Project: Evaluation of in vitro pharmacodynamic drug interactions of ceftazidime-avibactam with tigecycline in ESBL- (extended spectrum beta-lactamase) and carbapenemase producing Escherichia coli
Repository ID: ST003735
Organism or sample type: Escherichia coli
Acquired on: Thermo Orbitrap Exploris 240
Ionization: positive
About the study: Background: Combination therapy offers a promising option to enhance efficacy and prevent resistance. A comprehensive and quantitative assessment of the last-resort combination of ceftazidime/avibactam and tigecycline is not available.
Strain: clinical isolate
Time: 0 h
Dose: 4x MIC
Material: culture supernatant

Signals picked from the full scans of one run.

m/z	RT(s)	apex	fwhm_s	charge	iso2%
288.148	284	2.1e6	17	-	-
166.056	284	1.3e6	18	-	-
333.144	284	1.2e6	11	-	-
263.120	284	1.1e6	19	-	-
471.292	284	9.3e5	22	-	-
443.249	284	7.4e5	6	-	-
236.091	284	7.3e5	12	-	-
586.307	284	5.8e5	16	-	-
166.115	285	1.6e6	11	-	-
166.092	285	1.4e6	14	-	-
103.054	286	4.6e6	11	-	-
158.117	286	2.7e6	19	-	-
537.255	286	2.3e6	18	1	-
263.197	286	2.3e6	12	1	-
576.338	286	1.9e6	19	-	-
523.239	286	1.2e6	11	-	-
193.105	286	7.8e5	18	-	-
314.207	287	2.4e6	34	-	-
167.083	287	2.2e6	13	-	-
581.336	287	9.0e5	19	-	-
149.059	287	6.5e6	10	1	-
264.136	287	5.9e6	15	-	-
131.049	287	3.8e6	13	-	-
65.785	287	2.2e6	16	-	-
190.086	287	1.8e6	13	-	-
228.417	287	1.6e6	16	-	-
481.265	287	1.2e6	9	-	-
107.049	287	9.7e5	17	-	-
154.086	287	9.2e5	39	-	-
192.102	288	5.1e6	18	-	-
264.136	288	5.0e6	18	-	-
285.121	288	3.0e6	11	1	-
268.133	288	2.2e6	11	1	-
634.307	288	1.4e6	9	1	-
166.093	288	1.3e6	11	-	-
178.086	288	1.1e6	16	-	-
122.096	288	1.1e6	19	-	-
468.281	288	1.1e6	14	-	-
346.233	288	6.8e5	13	-	-
525.270	289	6.0e6	13	1	6
301.094	289	4.1e6	13	1	-
305.174	289	3.0e6	12	1	-
610.355	289	3.0e6	16	1	-
126.101	289	2.6e6	14	-	-
263.153	289	2.3e6	12	-	-
152.056	289	1.4e6	8	-	-
251.136	289	1.3e6	13	-	-
65.785	289	7.4e5	17	-	-
267.110	289	6.3e5	26	-	-
547.252	289	6.0e5	10	-	-
166.082	290	3.1e6	5	-	-
509.239	290	1.3e6	9	-	-
235.152	291	8.5e5	23	-	-
245.128	291	7.8e5	9	-	-
247.107	292	5.4e6	15	1	-
214.086	292	1.8e6	9	-	-
133.099	292	1.3e6	9	-	-
121.065	292	5.7e5	31	-	-
408.212	293	2.5e6	14	1	-
158.096	293	1.3e6	9	-	-
577.341	293	8.8e5	17	-	-
263.199	294	9.1e5	7	-	-
550.323	295	6.0e6	14	1	9
326.147	295	2.7e6	11	-	-
516.338	295	2.4e6	16	1	-
334.176	295	1.9e6	24	-	-
288.191	296	5.5e6	14	1	-
132.098	296	4.6e6	8	-	-
132.122	296	2.0e6	8	-	-
105.070	296	1.3e6	23	-	-
648.310	296	7.4e5	18	-	-
84.081	296	7.3e5	12	-	-
503.270	297	3.3e6	14	-	-
197.128	297	1.7e6	8	-	-
310.173	297	1.4e6	11	-	-
440.213	297	8.5e5	20	-	-
64.045	297	5.8e5	8	-	-
257.174	298	3.7e6	8	-	-
171.113	298	1.2e6	10	-	-
388.198	298	6.3e5	8	-	-
186.112	298	6.0e5	18	-	-
388.130	298	5.8e5	10	-	-
133.099	299	3.1e6	13	-	-
263.131	299	2.1e6	8	-	-
291.133	299	1.5e6	9	-	-
626.397	299	1.4e6	8	1	-
371.265	299	8.5e5	15	-	-
234.149	300	4.7e6	26	-	-
380.217	300	2.9e6	10	1	-
92.110	300	2.7e6	17	-	-
642.348	300	8.2e5	8	-	-
143.118	300	7.6e5	14	-	-
447.202	300	7.1e5	7	-	-
563.354	300	5.8e5	9	-	-
492.212	301	2.0e6	8	-	-
254.150	301	1.5e6	12	-	-
254.149	301	1.2e6	7	-	-
228.418	301	1.1e6	18	-	-
564.338	301	1.1e6	12	-	-
374.147	301	1.1e6	9	-	-
69.070	301	8.8e5	10	-	-
557.296	301	8.1e5	8	-	-
367.105	301	6.9e5	7	-	-
213.077	301	5.8e5	7	-	-
195.113	301	3.0e6	12	1	-
580.333	301	2.3e6	32	-	-
336.191	301	2.2e6	7	-	-
409.184	301	1.9e6	18	-	-
591.280	301	1.7e6	7	1	-
598.322	301	1.7e6	12	1	-
132.108	301	1.3e6	14	-	-
612.305	301	1.0e6	9	-	-
504.274	301	8.1e5	16	-	-
319.116	301	6.1e5	10	-	-
200.164	302	4.2e6	17	-	-
132.122	302	2.3e6	12	-	-
87.093	302	1.2e6	16	-	-
393.210	302	1.1e6	10	-	-
63.541	302	7.7e5	8	-	-
657.290	302	7.0e5	4	-	-
633.359	303	3.1e6	8	1	-
263.135	303	1.8e6	6	-	-
599.375	303	1.2e6	14	-	-
582.295	303	1.1e6	9	1	-
321.155	303	8.1e5	23	-	-
293.160	303	6.8e5	14	-	-
255.158	304	6.3e6	10	1	-
158.117	304	3.4e6	25	1	-
624.381	304	2.6e6	8	1	-
132.081	304	2.5e6	11	-	-
160.108	304	1.3e6	10	-	-
281.098	304	1.1e6	9	-	-
725.339	304	1.1e6	7	1	-
254.171	305	2.2e6	8	-	-
227.139	305	1.3e6	57	-	-
254.174	305	7.0e5	10	-	-
664.413	306	5.9e5	10	-	-
390.169	307	1.8e6	12	1	-
330.202	307	8.0e5	14	-	-
147.113	307	6.6e5	51	-	-
371.240	308	2.9e6	12	1	-
372.176	308	1.4e6	22	1	-
302.207	309	1.9e6	12	1	-
74.060	309	1.8e6	11	-	-
428.250	309	1.4e6	13	1	-
84.081	309	8.1e5	9	-	-
90.055	310	4.0e6	35	-	-
397.255	310	1.2e6	9	-	-
322.176	310	7.1e5	11	-	-
69.070	311	1.6e6	7	-	-
708.428	311	8.5e5	13	1	-
276.159	311	6.2e5	10	-	-
646.391	312	1.3e6	8	1	-
440.250	312	1.3e6	15	1	-
132.065	312	1.0e6	91	-	-
458.228	312	9.6e5	9	1	-
277.167	312	8.8e5	10	-	-
259.144	313	1.7e6	9	-	-
117.102	313	7.1e5	8	-	-
118.086	314	4.3e6	10	-	-
240.145	314	2.7e6	7	1	-
265.111	314	1.5e6	12	-	-
625.337	314	8.0e5	9	1	-
433.242	314	8.0e5	20	-	-
579.299	314	7.5e5	7	-	-
595.326	315	6.2e6	7	1	-
342.145	315	1.7e6	8	-	-
548.310	315	1.5e6	10	1	-
181.097	315	9.5e5	10	-	-
593.365	315	3.8e6	9	1	8
358.119	315	2.9e6	8	1	8
686.422	315	2.5e6	7	1	12
245.132	315	2.3e6	8	-	-
217.137	315	2.2e6	10	1	-
635.375	315	1.6e6	7	1	-
649.391	315	1.1e6	9	1	-
276.162	315	1.0e6	6	-	-
299.232	315	9.9e5	50	-	-
639.319	315	9.7e5	7	1	-
69.070	316	3.0e6	4	-	-
449.216	316	1.8e6	20	1	-
547.326	316	1.7e6	6	1	-
534.295	316	1.3e6	9	1	-
84.081	316	1.1e6	9	-	-
588.359	316	6.6e5	19	-	-
398.168	316	5.9e5	9	-	-
525.302	317	1.8e6	19	1	-
637.358	317	1.4e6	7	1	-
256.097	317	1.2e6	11	1	-
277.085	317	9.1e5	14	-	-
545.311	317	6.1e5	8	-	-
481.265	318	3.7e6	8	1	-
366.202	318	1.2e6	11	-	-
144.102	320	1.8e6	15	1	-
120.081	321	6.2e6	5	-	-
87.100	321	5.7e6	6	-	-
213.123	321	2.8e6	19	-	-
84.081	321	1.1e6	6	-	-
215.145	321	5.7e5	12	-	-
382.244	322	3.4e6	18	1	-
